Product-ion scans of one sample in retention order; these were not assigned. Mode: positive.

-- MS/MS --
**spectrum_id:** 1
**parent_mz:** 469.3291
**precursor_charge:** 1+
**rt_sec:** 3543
# mz  Relative
451.185  64
446.655  55
411.022  36
405.209  33
380.053  40
355.238  32
343.027  46
331.703  100
290.137  28
268.821  43
267.971  53
228.076  29
209.102  29
192.902  36
185.019  34
182.890  63
133.043  34
128.050  52

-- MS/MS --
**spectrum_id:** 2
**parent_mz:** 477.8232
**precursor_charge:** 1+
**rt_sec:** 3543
# mz  Relative
372.257  100
371.314  22
320.846  28
301.938  59
301.063  58
300.027  29
299.723  26
297.255  32
295.823  26
293.039  23
241.921  41
238.880  29
228.020  35
225.902  40
222.969  60
220.890  35
168.943  22
166.891  39

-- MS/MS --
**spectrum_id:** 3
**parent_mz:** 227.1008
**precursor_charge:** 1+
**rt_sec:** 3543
# mz  Relative
209.125  11
181.086  3
171.052  3
152.959  3
123.064  6
121.081  8
120.021  4
109.091  4
97.067  4
95.131  3
93.063  3
85.061  4
83.042  100
81.100  6
72.964  47
71.074  3
68.979  7
57.045  6

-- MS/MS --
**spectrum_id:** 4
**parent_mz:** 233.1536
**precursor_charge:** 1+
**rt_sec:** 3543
# mz  Relative
218.948  31
215.040  100
205.130  41
190.972  64
177.203  37
173.023  43
163.036  38
159.068  32
149.133  31
144.996  47
134.918  33
132.926  33
123.122  32
121.041  38
105.087  40
95.060  41
58.941  94
56.961  94

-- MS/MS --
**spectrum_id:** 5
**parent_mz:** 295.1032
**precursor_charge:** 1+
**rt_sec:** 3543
# mz  Relative
284.049  30
281.973  19
229.983  25
228.980  17
227.997  96
227.009  100
226.034  47
150.106  14
111.090  17
99.046  35
90.943  29
86.989  13
83.030  18
80.960  15
74.089  20
72.978  39
56.950  44
55.003  25

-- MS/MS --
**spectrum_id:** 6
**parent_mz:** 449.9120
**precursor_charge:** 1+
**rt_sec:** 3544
# mz  Relative
433.154  26
432.190  12
415.110  33
414.261  21
401.334  12
399.785  16
355.294  25
354.811  28
344.041  14
320.995  31
315.866  12
313.940  10
300.919  9
284.798  14
235.006  14
210.945  100
208.876  45
98.996  89

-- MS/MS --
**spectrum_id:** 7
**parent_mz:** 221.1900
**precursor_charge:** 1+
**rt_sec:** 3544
# mz  Relative
207.071  5
179.086  4
161.070  3
137.058  3
109.040  2
105.007  3
95.068  6
91.050  100
74.965  4
73.016  98
57.004  3

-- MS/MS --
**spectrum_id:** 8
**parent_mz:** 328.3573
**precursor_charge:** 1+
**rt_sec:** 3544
# mz  Relative
310.220  3
239.117  100
227.251  3
224.937  32
221.776  3
221.074  74
167.088  3
154.004  4
152.975  3
124.145  3
111.082  3
98.955  5
91.043  5
85.006  7
72.986  5
71.037  4
58.989  2
56.988  8

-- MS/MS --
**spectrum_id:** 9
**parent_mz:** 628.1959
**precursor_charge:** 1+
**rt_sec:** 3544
# mz  Relative
371.310  79
357.128  52
354.883  46
313.325  34
300.060  49
296.919  76
296.297  55
285.184  38
241.055  50
239.918  94
239.080  100
229.102  45
228.148  52
227.144  99
225.938  39
223.029  82
222.059  34
149.115  42

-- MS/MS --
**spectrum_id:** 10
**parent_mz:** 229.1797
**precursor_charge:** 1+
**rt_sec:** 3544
# mz  Relative
150.939  12
129.023  3
115.068  12
114.116  17
111.060  4
109.012  5
107.991  32
105.026  4
101.029  5
100.065  100
97.004  4
95.108  5
88.085  12
73.002  5
68.990  27
66.931  3
56.969  5
54.899  18

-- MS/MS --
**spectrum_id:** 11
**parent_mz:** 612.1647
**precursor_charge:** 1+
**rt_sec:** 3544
# mz  Relative
373.258  18
357.269  91
356.933  78
356.189  35
355.846  39
354.987  100
301.138  39
298.989  39
287.256  12
281.013  13
270.142  11
241.038  13
239.140  41
226.995  11
223.137  26
221.002  11
166.846  14
91.005  24

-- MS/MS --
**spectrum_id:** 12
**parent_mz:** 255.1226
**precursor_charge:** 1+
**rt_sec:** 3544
# mz  Relative
219.181  24
213.102  31
209.238  26
155.018  22
145.037  23
142.056  78
122.977  43
114.013  53
111.078  48
109.027  32
98.951  51
97.043  58
92.956  23
83.002  58
71.062  37
69.021  49
56.985  100
54.988  32

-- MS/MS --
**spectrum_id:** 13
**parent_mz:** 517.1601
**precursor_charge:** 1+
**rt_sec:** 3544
# mz  Relative
498.971  8
379.063  8
373.341  8
364.369  9
358.941  10
354.845  23
330.742  8
312.786  12
295.000  7
239.017  44
227.176  11
224.926  100
221.123  65
156.180  10
149.153  11
106.986  9
91.009  19
73.013  26

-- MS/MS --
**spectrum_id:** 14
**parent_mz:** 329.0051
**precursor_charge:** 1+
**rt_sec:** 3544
# mz  Relative
241.104  20
240.011  7
239.008  9
227.185  10
226.850  9
225.228  6
224.910  5
222.986  24
218.184  5
168.936  5
149.023  70
122.949  5
101.006  5
98.899  33
95.056  6
91.033  100
73.072  6
56.960  5

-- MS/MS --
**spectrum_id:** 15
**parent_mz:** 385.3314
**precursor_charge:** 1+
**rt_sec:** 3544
# mz  Relative
313.178  4
299.011  22
295.159  14
281.146  4
239.023  41
227.078  14
225.003  100
221.169  38
166.988  16
159.868  2
149.031  17
98.978  12
91.092  16
73.062  15

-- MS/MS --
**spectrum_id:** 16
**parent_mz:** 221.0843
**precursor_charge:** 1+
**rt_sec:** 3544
# mz  Relative
209.023  9
177.094  6
148.951  100
135.113  2
123.075  2
121.096  6
109.002  2
107.065  3
98.881  2
93.052  12
92.046  5
91.046  23
75.018  10
73.998  3
72.998  24
69.019  2
59.045  2
56.912  4

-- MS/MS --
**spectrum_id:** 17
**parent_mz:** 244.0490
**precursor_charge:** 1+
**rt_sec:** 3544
# mz  Relative
233.808  4
226.074  7
216.003  19
188.093  4
169.846  8
163.177  4
161.932  5
159.956  46
157.944  6
141.937  3
132.034  9
129.984  8
111.976  14
85.011  7
83.030  100
73.043  27
57.991  5
55.029  80

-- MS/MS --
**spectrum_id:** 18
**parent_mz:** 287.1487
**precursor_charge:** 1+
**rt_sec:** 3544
# mz  Relative
241.103  13
218.097  15
215.038  16
212.973  11
175.068  13
161.959  35
161.009  12
145.082  10
124.991  16
117.011  11
111.132  47
99.124  100
95.113  14
83.112  17
81.025  21
68.940  32
62.958  18
56.931  10

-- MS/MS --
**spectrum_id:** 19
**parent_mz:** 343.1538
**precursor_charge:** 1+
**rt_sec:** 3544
# mz  Relative
326.860  14
324.845  8
245.191  9
219.994  48
202.189  11
201.862  11
163.098  100
158.840  11
115.018  11
108.924  9
107.067  7
105.036  61
101.042  16
98.985  9
95.011  9
91.036  33
75.006  9
73.045  61

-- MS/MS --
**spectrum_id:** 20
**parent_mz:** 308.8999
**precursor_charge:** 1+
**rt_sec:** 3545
# mz  Relative
291.139  4
219.132  2
207.112  2
193.103  2
163.028  2
161.069  2
159.927  3
158.947  2
151.130  3
122.921  2
117.030  4
98.967  2
90.924  3
58.919  100
57.066  14

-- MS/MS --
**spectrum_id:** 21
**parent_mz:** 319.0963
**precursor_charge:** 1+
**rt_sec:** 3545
# mz  Relative
301.174  12
291.008  9
273.076  7
261.296  7
225.269  8
224.939  11
208.913  14
201.145  8
193.070  7
173.092  6
120.980  38
114.027  11
112.959  7
98.963  100
88.961  17
75.018  13
57.053  13
54.961  9

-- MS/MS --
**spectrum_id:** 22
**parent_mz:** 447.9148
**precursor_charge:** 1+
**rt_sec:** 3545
# mz  Relative
361.944  67
360.941  19
360.187  21
359.838  26
344.933  17
343.788  25
320.965  28
319.075  20
268.217  24
211.262  22
208.828  60
169.049  18
168.000  17
167.098  22
148.919  28
99.053  100
90.925  36
72.978  25

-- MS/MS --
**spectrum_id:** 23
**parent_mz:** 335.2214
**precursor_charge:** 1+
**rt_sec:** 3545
# mz  Relative
317.329  9
299.216  11
281.965  6
241.113  34
210.927  9
207.198  8
176.982  7
175.025  12
168.081  6
163.089  9
155.083  8
148.985  100
141.175  7
120.943  48
85.035  19
80.973  8
70.987  12
57.048  15

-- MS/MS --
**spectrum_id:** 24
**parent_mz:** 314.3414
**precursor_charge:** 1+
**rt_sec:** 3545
# mz  Relative
226.023  6
225.125  77
153.163  3
150.010  29
148.947  40
125.156  2
107.119  2
100.098  2
99.061  10
97.109  2
92.009  58
91.082  100
81.066  31
78.957  5
56.940  6
54.908  59

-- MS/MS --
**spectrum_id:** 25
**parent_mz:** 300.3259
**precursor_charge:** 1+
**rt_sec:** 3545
# mz  Relative
285.945  18
284.083  24
282.027  47
264.868  17
247.057  44
187.191  18
145.066  18
123.099  20
113.933  17
111.037  35
97.112  29
85.950  17
83.033  39
70.969  32
69.987  16
68.925  31
57.004  100
45.066  27

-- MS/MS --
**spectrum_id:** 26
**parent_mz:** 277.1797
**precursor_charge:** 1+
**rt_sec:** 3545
# mz  Relative
261.053  11
260.295  10
254.865  14
253.907  9
236.095  100
235.229  9
222.174  25
193.989  9
188.001  18
184.156  10
182.783  9
160.131  15
156.885  10
130.916  9
125.949  18
107.979  23
59.954  70
56.982  40

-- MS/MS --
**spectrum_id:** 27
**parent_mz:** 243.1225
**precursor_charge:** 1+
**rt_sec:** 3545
# mz  Relative
197.227  31
187.147  33
169.213  50
163.006  35
158.984  44
148.882  33
143.110  27
121.015  30
116.927  37
113.097  100
104.992  58
102.010  55
96.968  26
95.017  31
80.987  48
69.071  28
67.009  39
56.908  69

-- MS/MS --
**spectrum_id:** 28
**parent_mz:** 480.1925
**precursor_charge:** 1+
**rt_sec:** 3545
# mz  Relative
373.136  90
372.152  67
357.049  39
303.089  38
300.957  44
299.220  62
296.960  62
240.916  86
238.938  52
227.133  76
226.163  48
224.844  43
223.112  100
222.026  37
150.970  38
149.978  41
149.098  52
134.145  48

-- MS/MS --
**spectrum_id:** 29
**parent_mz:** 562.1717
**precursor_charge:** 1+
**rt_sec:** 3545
# mz  Relative
552.967  21
544.876  24
511.786  20
496.045  20
491.673  23
473.383  40
470.134  18
441.660  23
407.039  22
405.343  27
378.090  19
364.065  29
345.940  39
329.296  41
328.932  100
313.114  19
225.978  18
172.964  45

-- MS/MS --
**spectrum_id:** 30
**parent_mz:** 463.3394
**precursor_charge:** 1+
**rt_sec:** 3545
# mz  Relative
446.200  6
429.970  36
429.234  3
366.949  2
360.013  100
358.947  22
342.012  11
168.008  5
166.994  8
149.929  7
148.960  8
91.940  3
90.934  11
73.979  3
72.967  11

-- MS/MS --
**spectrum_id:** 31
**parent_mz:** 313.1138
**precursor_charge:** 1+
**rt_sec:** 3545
# mz  Relative
227.006  20
226.158  67
225.122  36
203.150  79
185.105  29
150.990  26
149.865  18
149.092  65
138.993  61
97.092  21
93.017  25
92.079  59
91.078  100
81.085  48
70.985  27
57.016  33
55.993  15
54.954  50

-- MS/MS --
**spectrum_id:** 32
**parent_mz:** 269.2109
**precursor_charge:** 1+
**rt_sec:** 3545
# mz  Relative
99.115  100
97.001  3
95.111  2
83.021  5
81.022  3
70.985  2
69.036  4
57.008  5
54.895  27

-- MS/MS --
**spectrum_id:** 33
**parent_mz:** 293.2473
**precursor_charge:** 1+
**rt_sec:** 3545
# mz  Relative
275.195  16
257.262  5
247.140  4
236.892  5
222.171  4
177.100  5
163.058  6
149.010  16
123.002  5
121.074  4
118.980  4
102.114  8
101.007  100
96.949  5
95.037  5
68.941  4
58.983  12
56.946  12

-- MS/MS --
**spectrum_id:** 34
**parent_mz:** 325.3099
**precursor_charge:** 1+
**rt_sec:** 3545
# mz  Relative
307.199  25
265.198  24
262.794  21
213.155  19
195.137  15
175.013  19
150.961  19
135.000  15
123.121  18
120.947  14
111.071  63
107.068  17
95.049  32
85.002  44
83.033  49
71.071  48
68.994  19
56.952  100

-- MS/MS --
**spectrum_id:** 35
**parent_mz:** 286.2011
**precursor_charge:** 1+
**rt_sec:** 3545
# mz  Relative
270.041  28
268.961  33
251.085  59
244.878  39
219.199  94
218.823  53
216.847  67
213.127  23
198.068  39
162.944  100
161.002  73
153.087  28
144.935  54
96.991  20
85.031  37
83.115  23
71.014  32
56.922  81

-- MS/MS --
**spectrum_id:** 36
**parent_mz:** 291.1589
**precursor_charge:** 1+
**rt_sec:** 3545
# mz  Relative
273.195  40
197.073  35
189.068  24
178.887  34
177.184  20
163.140  26
161.079  31
137.136  34
125.124  20
123.068  38
121.032  84
108.943  23
99.101  27
95.097  41
71.065  20
69.022  27
58.978  32
56.989  100

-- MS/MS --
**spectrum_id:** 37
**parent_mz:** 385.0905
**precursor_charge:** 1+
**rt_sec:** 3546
# mz  Relative
313.058  6
299.055  22
295.148  14
280.965  3
244.046  5
239.008  44
228.964  2
227.017  18
225.044  100
221.139  40
215.997  3
167.116  16
159.950  4
148.988  18
99.012  12
90.981  11
72.994  14

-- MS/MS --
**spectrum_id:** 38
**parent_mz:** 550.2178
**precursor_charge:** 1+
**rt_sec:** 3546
# mz  Relative
372.162  57
371.126  29
370.018  25
301.011  27
300.086  26
298.015  39
241.041  55
240.204  100
239.806  24
239.204  27
238.878  70
226.942  52
225.065  35
224.105  37
222.971  43
222.145  88
221.101  63
148.968  33

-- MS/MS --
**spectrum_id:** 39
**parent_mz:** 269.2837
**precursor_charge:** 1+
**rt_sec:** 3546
# mz  Relative
99.077  100
83.119  3
80.989  6
70.926  3
56.982  6
54.948  30

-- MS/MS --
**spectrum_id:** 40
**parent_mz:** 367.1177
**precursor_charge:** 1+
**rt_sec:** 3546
# mz  Relative
349.050  2
339.371  3
298.837  2
268.905  4
262.130  5
256.939  4
244.030  100
243.195  3
239.133  3
230.002  2
226.028  47
149.914  3
141.041  3
137.020  3
84.955  15
81.080  3
68.891  3
56.900  12

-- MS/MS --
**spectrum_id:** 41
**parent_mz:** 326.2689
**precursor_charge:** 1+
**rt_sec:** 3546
# mz  Relative
326.265  59
308.077  8
245.201  8
183.083  37
174.958  8
164.959  30
141.993  17
121.101  29
119.078  15
117.109  22
100.097  11
95.123  19
89.001  31
87.984  17
85.026  24
71.022  40
58.995  100
56.985  55

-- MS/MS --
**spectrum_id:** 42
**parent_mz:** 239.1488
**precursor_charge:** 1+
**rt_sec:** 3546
# mz  Relative
237.125  100
220.182  17
219.094  15
191.049  12
159.173  11
148.960  16
137.130  22
135.039  17
123.150  12
111.042  13
109.142  15
107.032  13
105.050  17
95.098  17
93.032  13
80.878  14
58.995  48
56.943  31

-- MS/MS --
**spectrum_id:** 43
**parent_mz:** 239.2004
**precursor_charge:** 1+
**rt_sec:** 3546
# mz  Relative
221.092  100
192.956  7
163.139  10
149.042  7
132.973  12
123.059  14
119.055  7
109.085  17
105.054  24
97.134  11
95.098  9
91.031  53
89.008  36
81.068  8
73.041  50
69.041  8
58.977  10
56.979  13

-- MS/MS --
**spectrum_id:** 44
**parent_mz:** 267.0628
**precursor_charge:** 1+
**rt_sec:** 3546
# mz  Relative
249.071  98
244.150  22
231.011  28
212.997  39
209.058  18
159.021  19
148.913  18
123.109  25
121.035  37
109.022  33
106.972  20
98.997  68
96.953  25
95.008  40
84.938  65
70.942  20
69.069  20
56.892  100

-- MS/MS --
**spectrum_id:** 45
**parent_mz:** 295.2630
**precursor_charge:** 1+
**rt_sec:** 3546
# mz  Relative
226.932  17
225.021  100
91.005  25
73.042  24

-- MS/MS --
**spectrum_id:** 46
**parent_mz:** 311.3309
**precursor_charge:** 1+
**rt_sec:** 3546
# mz  Relative
293.083  2
239.037  100
238.286  3
228.952  3
226.961  6
224.999  43
221.061  82
111.122  3
97.086  2
95.032  2
91.085  18
72.997  17
71.035  3
69.012  3
56.958  7

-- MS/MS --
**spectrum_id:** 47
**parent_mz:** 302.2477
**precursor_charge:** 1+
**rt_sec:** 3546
# mz  Relative
243.165  4
229.916  2
213.100  15
202.106  3
163.056  3
140.983  7
133.051  2
125.073  3
113.040  5
99.037  100
81.062  2
56.909  5
54.950  12

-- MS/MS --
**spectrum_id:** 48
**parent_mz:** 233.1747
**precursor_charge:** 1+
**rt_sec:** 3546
# mz  Relative
215.208  64
205.029  30
191.177  26
186.994  33
177.024  35
162.945  37
149.136  30
144.982  60
131.096  48
119.045  32
111.013  31
109.090  29
105.108  39
98.924  25
68.979  56
59.084  61
56.963  100
55.013  63

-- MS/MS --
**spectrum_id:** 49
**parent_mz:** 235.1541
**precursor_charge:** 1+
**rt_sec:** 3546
# mz  Relative
235.155  100
219.209  2
217.152  3
207.106  1
188.992  1
179.054  44
174.038  1
161.014  2
151.054  1
146.926  2
132.979  2
123.038  5
111.075  2
109.135  2
107.068  1
101.111  2
94.917  3
57.002  48

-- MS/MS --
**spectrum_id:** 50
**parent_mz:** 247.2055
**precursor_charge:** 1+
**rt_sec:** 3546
# mz  Relative
228.969  21
224.052  100
218.978  29
201.018  24
177.163  17
172.959  22
162.972  34
161.011  19
123.152  19
121.074  27
119.064  17
116.034  20
115.072  18
71.065  18
69.099  24
58.928  18
56.947  34
54.980  23

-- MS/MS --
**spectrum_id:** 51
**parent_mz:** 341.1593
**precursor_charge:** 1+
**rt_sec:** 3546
# mz  Relative
326.127  21
325.667  21
314.035  6
269.703  6
256.090  6
226.278  11
216.157  7
185.138  6
153.973  7
100.030  28
98.956  70
91.945  20
90.994  81
83.044  8
74.008  33
72.978  100
56.996  34
54.979  8

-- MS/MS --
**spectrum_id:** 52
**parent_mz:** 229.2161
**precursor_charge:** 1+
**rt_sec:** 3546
# mz  Relative
187.042  3
173.020  3
151.031  8
142.026  4
114.978  12
114.077  17
109.024  4
108.020  33
104.940  5
100.110  100
95.072  5
93.064  3
82.957  5
79.957  3
72.995  3
68.971  21
67.001  4
56.936  3

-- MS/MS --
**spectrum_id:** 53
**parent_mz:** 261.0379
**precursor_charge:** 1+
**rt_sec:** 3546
# mz  Relative
243.763  34
242.940  57
215.967  62
215.096  45
205.002  50
198.927  26
197.218  25
172.957  26
169.930  34
168.892  34
159.874  100
159.016  40
154.856  36
149.031  50
121.146  54
114.019  46
113.018  28
57.014  47

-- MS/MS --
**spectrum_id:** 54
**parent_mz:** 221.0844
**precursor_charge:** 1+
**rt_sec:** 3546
# mz  Relative
209.114  4
208.778  5
177.071  7
149.019  100
144.991  2
134.978  3
123.066  2
121.005  3
106.983  3
105.025  2
97.092  2
93.031  11
91.052  19
83.049  2
75.030  8
74.001  4
73.046  18
68.988  2

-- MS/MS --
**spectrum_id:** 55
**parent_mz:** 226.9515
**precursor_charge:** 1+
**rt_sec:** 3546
# mz  Relative
209.034  5
123.098  3
83.046  50
72.962  19
69.035  2
56.935  2
54.956  100

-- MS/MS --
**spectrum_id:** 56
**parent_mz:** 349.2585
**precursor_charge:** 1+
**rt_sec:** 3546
# mz  Relative
331.263  14
321.119  6
271.048  9
230.849  9
229.043  65
226.015  5
210.105  5
195.070  13
161.916  6
149.010  25
147.040  100
138.898  9
125.938  6
116.895  5
114.029  6
98.989  8
84.996  6
56.951  37

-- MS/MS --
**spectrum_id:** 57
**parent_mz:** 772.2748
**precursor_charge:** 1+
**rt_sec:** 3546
# mz  Relative
620.766  19
615.078  18
449.526  25
370.001  48
299.961  28
297.272  17
296.881  21
295.047  30
264.936  26
240.871  21
239.096  100
227.212  23
225.064  37
223.107  31
220.983  19
148.997  23
125.105  17
107.941  20

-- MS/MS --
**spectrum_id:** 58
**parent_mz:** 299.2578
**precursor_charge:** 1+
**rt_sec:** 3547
# mz  Relative
283.008  53
259.905  47
255.241  28
242.040  100
215.942  51
215.175  22
214.763  28
210.924  23
173.042  34
171.141  21
133.019  35
126.099  42
112.958  31
108.997  21
99.069  48
83.058  22
71.024  24
55.048  20

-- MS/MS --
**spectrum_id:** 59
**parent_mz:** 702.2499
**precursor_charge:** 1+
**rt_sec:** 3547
# mz  Relative
595.168  32
372.229  24
371.363  70
300.100  65
298.968  24
298.166  27
296.906  27
294.910  22
242.031  25
241.105  27
240.018  30
239.020  73
228.912  35
226.010  27
225.005  100
222.230  26
183.018  23
72.908  24

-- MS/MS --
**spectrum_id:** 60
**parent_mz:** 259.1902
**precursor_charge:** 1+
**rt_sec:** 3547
# mz  Relative
241.253  32
230.994  21
215.032  100
213.001  52
198.985  23
182.935  24
166.918  24
158.977  70
157.035  22
146.973  22
128.979  44
111.065  63
101.062  39
99.067  27
86.020  22
71.029  22
56.908  19
54.943  27

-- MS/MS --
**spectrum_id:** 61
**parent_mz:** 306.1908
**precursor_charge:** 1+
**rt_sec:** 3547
# mz  Relative
289.041  4
241.967  5
232.245  4
226.954  5
173.131  4
165.085  16
164.007  21
143.109  4
142.050  4
113.030  6
110.886  5
99.006  100
97.108  4
73.029  18
70.072  5
68.971  4
56.894  10
54.917  8

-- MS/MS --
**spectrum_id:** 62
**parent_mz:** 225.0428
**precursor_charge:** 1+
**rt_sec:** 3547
# mz  Relative
208.970  3
123.082  2
107.038  2
95.095  2
84.974  2
83.039  49
72.950  25
56.954  3
55.024  100

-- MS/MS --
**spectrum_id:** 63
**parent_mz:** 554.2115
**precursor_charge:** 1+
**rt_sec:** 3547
# mz  Relative
486.178  23
373.188  35
371.162  79
354.853  55
302.078  27
301.045  41
297.233  46
296.263  21
243.184  47
241.150  100
239.237  53
228.066  40
227.011  51
225.147  44
224.034  25
222.926  86
166.941  41
150.893  40

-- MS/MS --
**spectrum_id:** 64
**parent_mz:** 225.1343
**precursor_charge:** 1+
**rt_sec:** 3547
# mz  Relative
208.940  3
197.082  4
146.985  6
109.099  2
105.051  33
99.072  3
97.078  3
95.052  3
81.079  36
79.047  10
69.000  3
56.967  3
54.914  100

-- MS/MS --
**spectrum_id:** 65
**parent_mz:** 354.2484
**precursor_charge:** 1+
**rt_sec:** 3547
# mz  Relative
337.304  14
336.182  8
330.931  9
326.264  8
282.160  7
184.968  7
142.183  12
117.114  13
103.022  25
100.942  29
99.072  10
88.012  8
87.002  100
86.050  10
85.080  9
81.010  10
58.954  49
56.941  11

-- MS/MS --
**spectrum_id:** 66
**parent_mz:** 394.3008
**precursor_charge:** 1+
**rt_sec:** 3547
# mz  Relative
340.146  47
336.231  68
322.815  45
316.981  42
309.167  50
282.162  70
253.068  69
245.125  43
243.794  100
208.186  51
195.036  34
194.082  39
177.197  73
148.886  50
147.879  35
128.975  51
119.986  67
119.030  43

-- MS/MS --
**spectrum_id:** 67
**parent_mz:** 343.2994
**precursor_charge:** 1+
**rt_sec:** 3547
# mz  Relative
327.003  16
325.298  6
297.356  10
261.250  11
220.009  57
212.966  6
201.995  34
162.984  100
105.083  41
101.092  5
99.900  9
99.046  13
97.125  6
93.091  14
91.022  26
73.044  36
56.990  13
55.006  7

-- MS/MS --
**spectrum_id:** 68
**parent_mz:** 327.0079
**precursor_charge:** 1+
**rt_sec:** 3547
# mz  Relative
251.932  5
241.068  4
239.905  3
239.031  100
237.965  4
233.941  4
232.935  4
228.972  3
227.240  3
226.855  6
225.051  25
220.968  67
153.009  3
99.061  24
91.035  7
73.006  8
58.917  3
56.981  4

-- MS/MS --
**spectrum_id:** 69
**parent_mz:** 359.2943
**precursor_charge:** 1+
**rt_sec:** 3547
# mz  Relative
270.134  19
269.144  3
226.143  4
177.067  3
100.050  36
99.038  100
54.954  6

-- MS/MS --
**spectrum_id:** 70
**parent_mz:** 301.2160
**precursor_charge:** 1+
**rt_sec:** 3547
# mz  Relative
283.043  57
260.099  17
259.782  24
254.877  66
242.118  91
241.784  100
226.853  28
223.223  29
216.004  53
214.936  39
169.161  17
147.101  15
143.001  19
126.117  38
113.088  48
98.989  41
57.015  16
54.903  47

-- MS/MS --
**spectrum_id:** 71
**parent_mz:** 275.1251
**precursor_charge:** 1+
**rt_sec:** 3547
# mz  Relative
257.308  100
217.088  45
215.001  40
205.201  49
201.237  73
197.036  68
190.965  54
175.031  77
160.997  45
152.994  49
145.108  96
135.044  56
132.006  43
121.068  72
109.027  69
96.968  39
95.115  78
89.009  49

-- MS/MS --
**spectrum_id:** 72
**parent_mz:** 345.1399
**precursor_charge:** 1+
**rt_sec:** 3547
# mz  Relative
329.036  8
319.155  26
303.150  10
302.011  8
301.188  10
287.188  12
279.044  8
273.007  10
265.097  12
245.134  11
231.271  15
223.901  100
205.852  9
200.931  7
189.105  12
154.987  9
107.958  28
87.081  12

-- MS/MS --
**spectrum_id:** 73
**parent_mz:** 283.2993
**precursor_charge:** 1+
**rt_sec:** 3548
# mz  Relative
212.085  3
143.102  100
142.075  97
89.037  26
87.973  54
55.979  4
54.899  18

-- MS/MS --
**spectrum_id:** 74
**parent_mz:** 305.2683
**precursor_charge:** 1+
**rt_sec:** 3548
# mz  Relative
287.050  4
269.300  4
259.069  8
245.175  5
216.983  7
202.990  4
177.099  4
164.076  100
137.138  4
135.126  5
112.153  8
111.069  21
95.057  7
89.030  5
81.045  4
69.995  6
68.970  11
57.028  5

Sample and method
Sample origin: Homo sapiens
Instrument: Orbitrap Eclipse
Method: MS/MS in quadrupole linear ion trap
Material: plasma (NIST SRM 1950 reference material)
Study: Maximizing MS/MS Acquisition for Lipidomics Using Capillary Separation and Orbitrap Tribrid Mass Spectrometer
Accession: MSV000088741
